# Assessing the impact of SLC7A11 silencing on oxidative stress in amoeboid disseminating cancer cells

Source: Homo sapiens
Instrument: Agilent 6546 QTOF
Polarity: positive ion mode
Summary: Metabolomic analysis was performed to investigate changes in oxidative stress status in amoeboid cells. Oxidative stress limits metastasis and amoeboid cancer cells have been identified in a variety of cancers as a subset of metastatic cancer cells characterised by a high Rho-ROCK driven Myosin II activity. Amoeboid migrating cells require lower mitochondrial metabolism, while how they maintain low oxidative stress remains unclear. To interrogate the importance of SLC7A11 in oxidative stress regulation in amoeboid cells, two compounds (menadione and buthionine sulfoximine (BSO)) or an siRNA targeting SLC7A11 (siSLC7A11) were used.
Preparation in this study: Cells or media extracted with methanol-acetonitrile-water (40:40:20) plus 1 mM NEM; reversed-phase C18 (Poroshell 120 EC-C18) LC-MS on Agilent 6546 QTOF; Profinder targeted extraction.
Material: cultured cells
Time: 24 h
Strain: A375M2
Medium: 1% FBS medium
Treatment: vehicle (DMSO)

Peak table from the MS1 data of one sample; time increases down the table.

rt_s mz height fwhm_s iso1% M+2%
7 741.418 1.5e4 5 - -
7 428.224 7.3e3 4 - -
8 604.494 8.4e3 5 - -
9 288.920 1.6e4 3 - -
9 101.107 7.3e3 4 - -
10 574.458 1.8e4 4 38 -
10 282.903 1.8e4 4 - -
10 220.933 9.5e3 3 - -
10 480.847 7.7e3 3 - -
11 339.372 1.9e4 7 28 -
11 458.853 1.2e4 5 - -
11 599.362 8.3e3 7 41 -
11 412.860 6.5e3 5 - -
11 588.810 5.4e3 4 - -
12 344.873 2.6e4 6 - -
12 110.008 2.6e4 17 - -
12 143.996 2.3e4 8 - -
12 128.018 1.7e4 6 - -
12 162.973 1.7e4 5 - -
12 474.830 1.4e4 4 - -
12 328.896 1.2e4 5 - -
12 232.889 9.2e3 4 - -
12 218.909 9.1e3 6 - -
12 170.927 8.6e3 7 - -
12 126.966 8.6e3 14 - -
12 125.985 6.4e3 7 - -
12 182.961 6.1e3 6 - -
12 604.787 5.3e3 6 - -
13 100.956 7.6e3 14 - -
13 113.946 5.4e3 9 - -
14 186.006 1.5e4 16 - -
16 162.982 5.4e3 8 - -
17 140.001 1.5e4 24 - -
23 555.392 6.4e3 7 - -
26 136.930 3.0e4 9 - -
26 143.153 1.4e4 18 - -
26 124.086 1.0e4 27 - -
26 174.877 7.0e3 30 - -
27 220.882 6.7e3 9 - -
28 160.180 2.6e4 22 - -
33 120.935 2.5e4 8 - -
34 204.887 1.1e4 13 - -
37 243.897 5.7e3 34 - -
40 101.949 1.8e4 14 - -
40 252.863 7.6e3 15 - -
40 320.850 5.1e3 17 - -
41 274.895 6.2e3 33 - -
42 298.868 2.0e4 21 - -
42 117.930 1.9e4 21 - -
43 126.936 1.4e4 24 - -
43 258.881 6.1e3 41 - -
45 450.808 8.0e3 40 - -
45 255.943 4.9e3 47 - -
46 304.885 6.4e3 34 - -
46 352.871 5.5e3 31 - -
47 218.888 7.3e3 48 - -
48 282.891 9.2e3 21 - -
48 233.890 5.7e3 20 - -
50 214.926 1.7e4 15 - -
50 226.896 1.2e4 26 - -
51 118.946 7.8e3 46 - -
51 268.915 6.6e3 26 - -
51 333.851 6.1e3 23 - -
51 182.917 5.5e3 30 - -
51 456.824 5.3e3 43 - -
51 421.831 5.2e3 9 - -
52 246.944 9.2e3 20 - -
52 306.889 6.3e3 31 - -
53 302.890 3.3e4 34 6 -
53 207.923 1.6e4 27 - -
53 420.854 1.2e4 34 - -
53 296.915 8.2e3 29 - -
53 286.912 6.4e3 32 - -
53 628.747 6.1e3 25 - -
53 307.883 4.9e3 24 - -
54 358.881 1.0e4 32 - -
54 380.866 6.7e3 35 - -
54 178.897 5.6e3 29 - -
54 224.885 5.4e3 33 - -
54 106.947 5.2e3 26 - -
55 228.923 1.5e4 31 - -
55 396.827 9.9e3 32 - -
55 510.824 8.5e3 32 - -
55 152.907 7.2e3 29 - -
55 788.741 5.9e3 25 - -
55 298.879 5.4e3 21 - -
55 634.763 5.3e3 23 - -
55 288.910 5.2e3 29 - -
55 340.870 4.8e3 27 - -
56 278.905 1.9e4 31 18 7
56 314.877 1.1e4 30 - -
56 436.819 7.5e3 27 - -
57 398.873 3.1e4 27 - -
57 240.920 5.2e3 28 - -
58 198.917 1.6e4 29 - -
58 196.916 1.3e4 11 - -
58 612.781 8.4e3 33 - -
58 766.763 6.9e3 48 - -
59 590.801 1.8e4 31 - -
59 596.815 6.6e3 40 - -
